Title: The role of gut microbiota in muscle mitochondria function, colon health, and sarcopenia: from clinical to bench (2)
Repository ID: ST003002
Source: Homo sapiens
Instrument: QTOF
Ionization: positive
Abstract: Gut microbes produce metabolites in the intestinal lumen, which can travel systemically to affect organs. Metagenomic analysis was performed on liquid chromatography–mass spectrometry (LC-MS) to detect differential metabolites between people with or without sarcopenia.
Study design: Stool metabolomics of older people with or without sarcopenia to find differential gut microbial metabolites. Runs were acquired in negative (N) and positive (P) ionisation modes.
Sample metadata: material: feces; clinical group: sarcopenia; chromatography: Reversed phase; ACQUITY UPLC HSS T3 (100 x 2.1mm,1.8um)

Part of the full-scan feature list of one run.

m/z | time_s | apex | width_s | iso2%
127.0 | 95 | 2.9e2 | 13 | -
254.1 | 95 | 2.6e2 | 6 | -
100.1 | 95 | 5.2e2 | 36 | -
257.1 | 95 | 4.9e2 | 9 | -
281.1 | 95 | 2.8e2 | 5 | -
183.1 | 96 | 7.2e2 | 4 | -
313.1 | 96 | 6.4e2 | 11 | -
226.1 | 96 | 6.3e2 | 9 | -
296.1 | 96 | 6.2e2 | 7 | -
322.2 | 96 | 5.2e2 | 9 | -
230.1 | 96 | 5.0e2 | 3 | -
158.1 | 96 | 3.7e2 | 10 | -
297.1 | 96 | 2.3e2 | 4 | -
146.1 | 96 | 1.2e3 | 3 | -
138.1 | 96 | 1.2e3 | 5 | -
150.1 | 96 | 1.2e3 | 2 | -
84.1 | 96 | 7.3e2 | 22 | -
398.2 | 96 | 5.9e2 | 10 | -
387.1 | 96 | 4.4e2 | 3 | -
290.1 | 96 | 3.9e2 | 5 | -
124.1 | 96 | 3.6e2 | 4 | -
279.1 | 96 | 2.8e2 | 6 | -
329.1 | 96 | 2.8e2 | 7 | -
382.1 | 97 | 8.5e2 | 4 | -
236.1 | 97 | 3.9e2 | 7 | -
195.1 | 97 | 2.9e2 | 11 | -
308.1 | 97 | 2.9e2 | 6 | -
312.1 | 97 | 9.6e2 | 5 | -
71.0 | 97 | 8.7e2 | 14 | -
116.0 | 97 | 4.9e2 | 55 | -
200.1 | 97 | 3.5e2 | 6 | -
294.1 | 97 | 3.1e2 | 12 | -
244.1 | 97 | 2.9e2 | 4 | -
193.1 | 97 | 2.8e2 | 4 | -
129.1 | 97 | 2.7e2 | 3 | -
346.2 | 98 | 6.6e2 | 16 | -
216.0 | 98 | 3.6e2 | 34 | -
159.1 | 98 | 8.7e2 | 3 | -
259.2 | 98 | 8.2e2 | 4 | -
230.1 | 98 | 4.3e2 | 3 | -
